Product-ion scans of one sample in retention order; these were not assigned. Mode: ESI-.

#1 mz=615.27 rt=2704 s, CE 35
567.69: 57, 571.17: 999, 572.15: 79

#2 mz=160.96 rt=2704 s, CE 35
74.72: 25, 97.10: 19, 101.12: 25, 103.87: 22, 113.07: 30, 115.09: 25, 115.98: 26, 117.25: 25, 121.07: 30, 124.90: 429, 125.97: 19, 131.05: 56, 160.96: 999

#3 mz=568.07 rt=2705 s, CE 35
207.00: 197, 304.21: 214, 347.83: 999, 520.65: 41, 521.82: 73

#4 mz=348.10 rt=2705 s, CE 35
206.91: 902, 207.99: 149, 290.94: 237, 304.00: 999, 305.01: 176

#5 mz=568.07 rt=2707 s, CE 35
206.98: 191, 218.97: 72, 304.07: 164, 347.84: 999, 348.86: 90, 500.76: 77, 521.87: 60

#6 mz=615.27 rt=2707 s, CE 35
567.83: 84, 568.84: 86, 571.12: 999, 572.27: 68

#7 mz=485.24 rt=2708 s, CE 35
415.88: 716, 416.73: 680, 417.91: 159, 437.84: 999, 438.84: 251, 439.94: 110, 440.98: 170

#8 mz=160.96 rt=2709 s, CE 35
70.73: 19, 84.94: 21, 89.12: 16, 92.84: 27, 98.10: 26, 125.01: 241, 125.98: 20, 127.06: 16, 134.07: 26, 143.13: 26, 160.93: 999

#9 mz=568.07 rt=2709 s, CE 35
207.09: 279, 218.94: 59, 304.18: 157, 347.84: 999, 348.92: 59, 498.79: 61, 500.77: 47, 521.82: 92

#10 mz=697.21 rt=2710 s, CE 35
206.93: 267, 304.10: 154, 347.85: 854, 494.14: 93, 503.89: 118, 535.05: 128, 537.79: 348, 547.63: 74, 556.82: 62, 582.08: 239, 591.70: 65, 593.00: 697, 594.00: 159, 599.30: 999, 600.24: 399, 601.10: 91, 618.48: 196, 619.14: 422, 620.04: 102, 628.77: 415, 638.15: 69, 638.90: 323, 640.66: 533, 649.78: 123, 651.50: 104, 652.96: 490, 654.04: 136, 663.25: 78

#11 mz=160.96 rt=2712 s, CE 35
80.66: 52, 83.06: 51, 112.84: 155, 115.15: 29, 116.93: 27, 125.03: 555, 126.02: 62, 130.95: 128, 132.97: 40, 143.10: 29, 161.00: 999

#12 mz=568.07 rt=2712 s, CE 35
207.04: 227, 304.12: 194, 347.83: 999, 521.74: 65

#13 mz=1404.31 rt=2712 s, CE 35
801.22: 250, 954.85: 132, 993.74: 258, 1009.94: 80, 1026.49: 87, 1071.65: 120, 1090.24: 177, 1093.73: 69, 1129.94: 80, 1162.49: 225, 1200.33: 198, 1224.30: 310, 1239.48: 196, 1240.62: 362, 1242.56: 206, 1321.76: 146, 1355.98: 989, 1357.13: 999, 1366.70: 289, 1385.60: 214

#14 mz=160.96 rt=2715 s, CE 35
85.16: 42, 92.89: 55, 113.07: 93, 113.84: 39, 124.96: 544, 126.57: 79, 129.96: 75, 130.88: 36, 132.30: 33, 133.17: 49, 160.95: 999

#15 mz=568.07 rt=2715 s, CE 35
207.03: 183, 304.08: 126, 347.83: 999, 508.88: 48

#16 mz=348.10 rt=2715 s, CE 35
207.01: 956, 208.08: 116, 290.85: 263, 303.99: 999, 305.00: 194

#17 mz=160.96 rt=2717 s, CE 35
113.84: 21, 124.92: 430, 125.80: 23, 131.03: 26, 143.22: 30, 145.14: 40, 160.95: 999

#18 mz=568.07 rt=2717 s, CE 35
207.01: 232, 304.12: 248, 347.71: 999, 432.81: 43, 498.89: 57, 520.83: 66

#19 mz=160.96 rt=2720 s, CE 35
124.93: 832, 125.97: 34, 131.18: 80, 160.98: 999

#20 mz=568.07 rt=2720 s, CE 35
207.07: 174, 304.00: 139, 347.83: 999, 416.08: 48

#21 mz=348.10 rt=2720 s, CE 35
206.95: 955, 207.98: 113, 290.83: 274, 304.07: 999, 305.14: 169

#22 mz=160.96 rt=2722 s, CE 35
79.12: 52, 88.89: 60, 100.93: 51, 113.23: 28, 124.93: 414, 125.86: 23, 126.87: 27, 130.99: 25, 161.03: 999

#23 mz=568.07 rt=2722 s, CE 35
206.99: 237, 304.06: 193, 304.99: 41, 347.09: 57, 347.74: 999, 348.87: 40, 498.85: 54, 500.86: 41, 521.75: 60

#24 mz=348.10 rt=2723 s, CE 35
207.02: 999, 208.01: 127, 290.89: 247, 304.02: 959, 305.01: 196

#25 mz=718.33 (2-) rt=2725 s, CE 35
649.25: 53, 650.40: 43, 672.16: 192, 672.97: 217, 674.07: 47, 695.28: 999, 696.15: 53, 1345.34: 263, 1346.38: 134

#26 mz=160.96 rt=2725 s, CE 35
56.52: 33, 58.95: 55, 74.83: 46, 88.97: 35, 99.06: 69, 101.09: 33, 104.85: 42, 114.82: 58, 116.87: 42, 124.96: 822, 131.25: 33, 142.99: 106, 160.90: 999

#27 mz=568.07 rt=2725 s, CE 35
207.00: 152, 304.07: 145, 347.85: 999, 348.87: 40, 521.78: 76

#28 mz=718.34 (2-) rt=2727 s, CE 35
577.92: 55, 672.06: 85, 672.69: 166, 673.31: 151, 674.28: 68, 695.30: 999, 696.30: 42, 1345.43: 225, 1346.41: 107

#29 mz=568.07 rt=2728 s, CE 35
207.01: 192, 218.81: 42, 304.19: 125, 347.85: 999, 499.11: 43, 521.45: 61

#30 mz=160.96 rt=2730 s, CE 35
81.12: 47, 83.97: 27, 84.94: 20, 112.92: 22, 117.09: 35, 121.03: 15, 124.90: 306, 125.97: 69, 130.98: 157, 141.09: 22, 160.85: 999

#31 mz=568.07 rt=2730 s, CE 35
206.91: 232, 304.13: 120, 347.81: 999, 348.74: 62, 500.84: 47, 521.97: 44

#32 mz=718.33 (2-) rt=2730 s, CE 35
577.99: 79, 649.27: 77, 650.41: 51, 651.30: 67, 652.17: 46, 672.49: 325, 673.26: 401, 674.21: 174, 675.13: 63, 695.22: 999, 696.11: 53, 1345.47: 232, 1346.37: 135

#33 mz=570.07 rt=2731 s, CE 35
207.04: 166, 304.11: 128, 305.10: 63, 347.78: 999, 348.85: 299, 349.72: 105, 500.76: 65, 502.90: 158, 523.69: 64, 524.88: 42, 527.02: 113

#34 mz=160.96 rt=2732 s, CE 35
97.05: 49, 117.25: 41, 120.01: 32, 121.17: 30, 124.78: 684, 125.43: 61, 143.00: 41, 160.96: 999

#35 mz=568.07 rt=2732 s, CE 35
207.05: 192, 304.19: 124, 347.89: 999, 500.44: 57, 510.75: 47

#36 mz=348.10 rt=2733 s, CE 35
207.01: 943, 208.05: 132, 290.83: 295, 304.00: 999, 304.99: 193

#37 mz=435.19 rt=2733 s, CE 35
130.86: 46, 138.89: 49, 165.71: 58, 174.95: 147, 182.88: 42, 192.98: 80, 197.06: 66, 230.97: 64, 249.09: 234, 250.12: 73, 305.00: 63, 315.29: 58, 333.11: 969, 334.03: 60, 347.96: 54, 349.86: 68, 351.16: 515, 352.21: 77, 365.77: 278, 366.82: 999, 367.71: 245, 376.90: 67, 387.95: 361, 389.01: 145, 390.01: 195, 391.04: 71, 415.67: 128, 417.06: 338

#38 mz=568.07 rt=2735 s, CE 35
207.00: 161, 218.83: 40, 304.06: 150, 347.92: 999, 349.02: 57, 500.85: 42

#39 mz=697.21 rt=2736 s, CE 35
304.04: 211, 347.91: 782, 425.00: 129, 460.04: 134, 515.26: 115, 537.93: 323, 538.95: 168, 540.80: 218, 592.97: 897, 594.02: 409, 599.30: 999, 600.26: 278, 601.33: 196, 604.04: 109, 619.19: 257, 620.08: 196, 628.86: 125, 629.81: 181, 638.65: 232, 640.86: 501, 649.43: 140, 650.37: 197, 651.56: 156, 653.02: 759, 654.04: 175, 662.79: 160, 672.99: 163, 677.11: 175

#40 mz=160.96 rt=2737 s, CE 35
92.99: 33, 97.08: 30, 99.25: 34, 124.96: 580, 129.97: 25, 143.07: 25, 160.93: 999

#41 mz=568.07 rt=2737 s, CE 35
206.96: 179, 304.14: 195, 347.80: 999

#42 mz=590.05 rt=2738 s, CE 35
206.90: 609, 207.99: 53, 304.17: 999, 305.15: 105, 316.56: 56, 348.97: 51, 369.09: 55, 369.84: 135, 448.85: 897, 449.92: 307, 452.81: 85, 460.65: 55, 462.70: 98, 481.09: 65, 496.70: 51, 504.95: 53, 520.25: 131, 521.10: 65, 522.74: 862, 531.91: 889, 532.96: 227, 541.83: 100, 542.96: 233, 543.84: 165, 544.60: 206, 545.24: 119, 570.66: 50, 572.76: 53

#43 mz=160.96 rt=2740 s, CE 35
76.12: 20, 81.00: 53, 84.75: 55, 92.72: 21, 93.85: 89, 96.90: 45, 112.70: 43, 115.08: 32, 124.90: 408, 126.11: 30, 132.70: 43, 143.14: 43, 160.95: 999

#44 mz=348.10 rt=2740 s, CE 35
206.97: 980, 208.03: 124, 290.88: 283, 304.00: 999, 305.09: 216

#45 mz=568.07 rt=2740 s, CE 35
207.15: 194, 304.09: 211, 347.81: 999, 348.90: 62, 432.89: 40, 521.89: 41, 522.64: 45

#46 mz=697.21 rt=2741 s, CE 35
207.08: 202, 304.04: 157, 347.22: 133, 347.88: 999, 464.07: 123, 494.18: 142, 516.34: 92, 537.95: 396, 538.87: 89, 544.90: 127, 574.98: 138, 593.11: 745, 593.91: 315, 599.29: 725, 600.41: 394, 601.27: 242, 614.88: 88, 619.04: 218, 637.10: 150, 638.06: 87, 640.68: 537, 649.32: 149, 650.12: 114, 651.68: 173, 652.93: 370, 653.93: 316, 663.13: 110, 675.20: 168

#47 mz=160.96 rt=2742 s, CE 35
96.90: 27, 101.21: 27, 124.87: 610, 126.04: 34, 131.32: 31, 160.97: 999

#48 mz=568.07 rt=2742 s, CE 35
207.04: 319, 304.08: 190, 347.84: 999, 349.08: 59, 467.08: 71, 521.22: 46

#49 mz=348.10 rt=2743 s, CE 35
206.94: 999, 208.01: 117, 290.86: 285, 304.05: 987, 305.10: 167

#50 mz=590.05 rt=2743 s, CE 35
206.96: 548, 304.08: 868, 304.95: 169, 448.82: 999, 449.87: 107, 452.84: 91, 496.77: 48, 519.77: 44, 521.63: 64, 522.85: 584, 523.92: 58, 531.98: 407, 533.00: 100, 541.80: 41, 542.76: 140, 548.04: 68, 571.10: 40

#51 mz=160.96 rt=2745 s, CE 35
88.75: 36, 116.77: 40, 124.90: 463, 160.87: 999
